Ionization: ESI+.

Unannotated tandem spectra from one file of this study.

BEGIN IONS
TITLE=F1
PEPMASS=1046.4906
343.2224 3
612.1713 10
652.1642 37
732.5658 11
938.6730 8
1006.4953 10
1011.5559 3
1013.5709 13
1044.4707 6
1046.4902 100
END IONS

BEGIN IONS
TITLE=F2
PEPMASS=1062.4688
343.2224 3
612.1713 10
652.1642 37
938.6730 8
1013.5709 13
1046.4902 100
END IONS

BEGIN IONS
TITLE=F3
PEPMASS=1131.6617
557.2605 100
END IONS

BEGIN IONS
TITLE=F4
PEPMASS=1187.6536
557.2605 100
658.4164 14
826.5276 7
1131.6646 19
END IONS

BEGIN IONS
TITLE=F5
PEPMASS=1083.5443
447.2860 8
694.1752 12
1031.7152 100
END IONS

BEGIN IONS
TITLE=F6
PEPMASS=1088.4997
447.2860 44
694.1752 64
913.7036 100
END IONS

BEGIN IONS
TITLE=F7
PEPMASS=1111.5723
1083.7504 100
END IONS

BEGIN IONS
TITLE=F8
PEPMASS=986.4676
470.1408 5
592.1419 5
846.4542 100
878.6417 59
909.6793 77
927.5301 15
986.4659 14
END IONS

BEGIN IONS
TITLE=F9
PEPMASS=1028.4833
467.3131 7
520.0859 3
576.1496 1
581.4516 1
616.1424 2
634.1556 37
650.1310 1
988.4850 5
1023.5244 3
1028.4817 100
END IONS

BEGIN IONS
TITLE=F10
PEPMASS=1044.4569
520.0859 3
634.1556 37
1028.4817 100
END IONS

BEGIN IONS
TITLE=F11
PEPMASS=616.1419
308.1410 4
486.3830 96
505.2271 3
505.2935 47
512.2663 50
530.2870 5
551.2275 35
591.3045 100
595.3710 7
597.3512 3
END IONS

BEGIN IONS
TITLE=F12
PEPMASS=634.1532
548.4402 3
573.2948 100
591.3045 25
END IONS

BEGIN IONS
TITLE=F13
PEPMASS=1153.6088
591.3026 100
END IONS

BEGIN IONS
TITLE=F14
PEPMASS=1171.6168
591.3026 100
END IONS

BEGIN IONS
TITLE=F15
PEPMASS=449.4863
200.0816 24
395.2191 100
398.1954 46
449.4846 42
END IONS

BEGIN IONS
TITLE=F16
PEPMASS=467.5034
395.2191 18
461.2662 100
467.5019 64
END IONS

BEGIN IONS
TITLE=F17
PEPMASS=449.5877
200.0816 24
395.2191 100
END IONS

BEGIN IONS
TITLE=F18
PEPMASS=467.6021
395.2191 18
461.2662 100
END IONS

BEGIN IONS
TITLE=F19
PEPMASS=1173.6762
1078.0482 1
1173.6759 100
END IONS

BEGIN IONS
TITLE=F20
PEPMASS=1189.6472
1173.6759 100
END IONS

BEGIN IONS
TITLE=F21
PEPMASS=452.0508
113.0351 100
166.9558 30
236.9811 11
261.9960 10
271.9987 13
283.9990 29
286.0126 9
288.9905 19
297.0064 9
376.0119 32
END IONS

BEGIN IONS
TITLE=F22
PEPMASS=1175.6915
1081.7858 13
1103.7719 6
1175.6907 100
END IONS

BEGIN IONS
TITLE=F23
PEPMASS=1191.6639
1175.6907 100
END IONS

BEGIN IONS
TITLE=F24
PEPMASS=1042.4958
939.6042 100
941.7026 15
1042.4948 4
END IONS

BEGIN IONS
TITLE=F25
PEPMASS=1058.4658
939.6042 100
941.7026 15
1042.4948 4
END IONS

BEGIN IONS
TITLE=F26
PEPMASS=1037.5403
905.6901 14
941.7026 100
END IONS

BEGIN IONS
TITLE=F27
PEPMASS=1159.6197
1155.6666 100
END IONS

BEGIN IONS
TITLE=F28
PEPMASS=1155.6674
736.6082 4
1155.6669 100
END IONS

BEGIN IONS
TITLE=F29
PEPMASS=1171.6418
1155.6669 100
END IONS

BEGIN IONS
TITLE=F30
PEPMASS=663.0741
523.9929 100
END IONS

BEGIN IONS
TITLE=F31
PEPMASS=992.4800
638.1490 100
END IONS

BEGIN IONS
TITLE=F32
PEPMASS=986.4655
592.1419 23
718.5517 100
911.5903 24
END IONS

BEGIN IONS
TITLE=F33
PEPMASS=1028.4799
652.1654 100
838.6360 82
END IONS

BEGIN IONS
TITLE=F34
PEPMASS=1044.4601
652.1654 100
1028.4803 76
END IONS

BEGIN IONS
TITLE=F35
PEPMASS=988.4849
838.6360 100
END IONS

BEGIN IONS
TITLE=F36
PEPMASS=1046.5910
942.6217 5
965.6200 100
989.5677 3
1046.5892 7
END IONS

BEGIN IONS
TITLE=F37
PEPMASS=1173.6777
1173.6764 100
END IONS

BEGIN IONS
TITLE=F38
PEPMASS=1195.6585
1173.6764 100
1195.6567 6
END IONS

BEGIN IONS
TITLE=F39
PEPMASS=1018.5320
606.1563 5
620.1708 69
666.1796 20
680.6180 5
985.6656 11
995.5888 33
996.4562 100
1000.4807 4
1018.5305 10
END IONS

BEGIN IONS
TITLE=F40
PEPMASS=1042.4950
620.1414 22
620.1708 21
637.4786 4
666.1796 6
864.6533 100
985.6656 3
995.5888 10
996.4562 31
1018.5305 3
END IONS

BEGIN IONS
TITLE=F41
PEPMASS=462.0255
113.0351 93
283.9995 100
307.0018 31
325.0125 47
END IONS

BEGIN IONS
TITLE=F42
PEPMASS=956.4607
562.1325 4
576.1510 18
580.1449 13
616.1437 100
634.8511 6
927.5507 8
929.5439 9
933.4018 14
937.4308 3
939.4497 24
END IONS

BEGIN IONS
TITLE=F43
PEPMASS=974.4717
562.1325 4
576.1510 18
580.1449 13
616.1437 100
853.6332 4
927.5507 8
929.5439 9
939.4497 24
END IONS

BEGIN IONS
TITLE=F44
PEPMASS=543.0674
113.0351 100
298.9977 60
411.0231 11
END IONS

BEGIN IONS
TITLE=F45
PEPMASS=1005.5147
520.0870 9
594.1621 5
634.1573 100
638.1494 5
970.4762 3
1005.5122 3
END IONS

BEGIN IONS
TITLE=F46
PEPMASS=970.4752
520.0870 9
594.1621 5
634.1573 100
638.1494 5
END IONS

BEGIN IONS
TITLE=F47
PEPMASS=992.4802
378.3222 22
395.3315 16
598.1554 12
638.1494 100
END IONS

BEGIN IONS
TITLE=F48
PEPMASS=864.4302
492.0906 100
692.4799 10
END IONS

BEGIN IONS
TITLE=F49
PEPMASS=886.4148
492.0906 100
692.4799 10
886.4143 52
END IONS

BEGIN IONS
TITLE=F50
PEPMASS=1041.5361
594.1613 8
848.6543 100
939.6887 28
952.4628 3
970.4785 3
988.4864 8
1032.4742 5
END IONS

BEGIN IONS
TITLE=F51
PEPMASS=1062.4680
594.1613 8
620.1722 4
848.6543 100
939.6887 28
952.4628 3
970.4785 3
988.4864 8
1032.4742 5
1046.4912 77
END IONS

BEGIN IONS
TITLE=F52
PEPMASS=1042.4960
395.3312 9
652.1660 66
653.4715 14
666.1806 86
881.6798 81
901.7075 57
913.6872 9
1042.4954 100
END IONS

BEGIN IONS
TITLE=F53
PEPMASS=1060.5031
463.2825 100
652.1660 37
666.1806 48
903.5761 7
913.6872 5
1042.4954 56
END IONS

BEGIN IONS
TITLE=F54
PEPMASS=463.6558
237.1545 10
355.2252 100
END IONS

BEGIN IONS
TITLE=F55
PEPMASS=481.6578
355.2252 31
463.2868 100
479.2576 5
END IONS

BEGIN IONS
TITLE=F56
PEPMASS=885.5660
463.2825 100
END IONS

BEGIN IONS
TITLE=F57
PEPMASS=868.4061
784.5977 100
793.5909 15
END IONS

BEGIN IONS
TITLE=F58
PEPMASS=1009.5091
821.6197 14
845.6215 19
967.6369 100
END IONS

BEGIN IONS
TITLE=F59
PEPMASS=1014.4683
821.6197 14
845.6215 19
967.6369 100
1014.4663 7
END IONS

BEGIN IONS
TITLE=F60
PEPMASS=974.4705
821.6197 14
845.6215 19
967.6369 100
END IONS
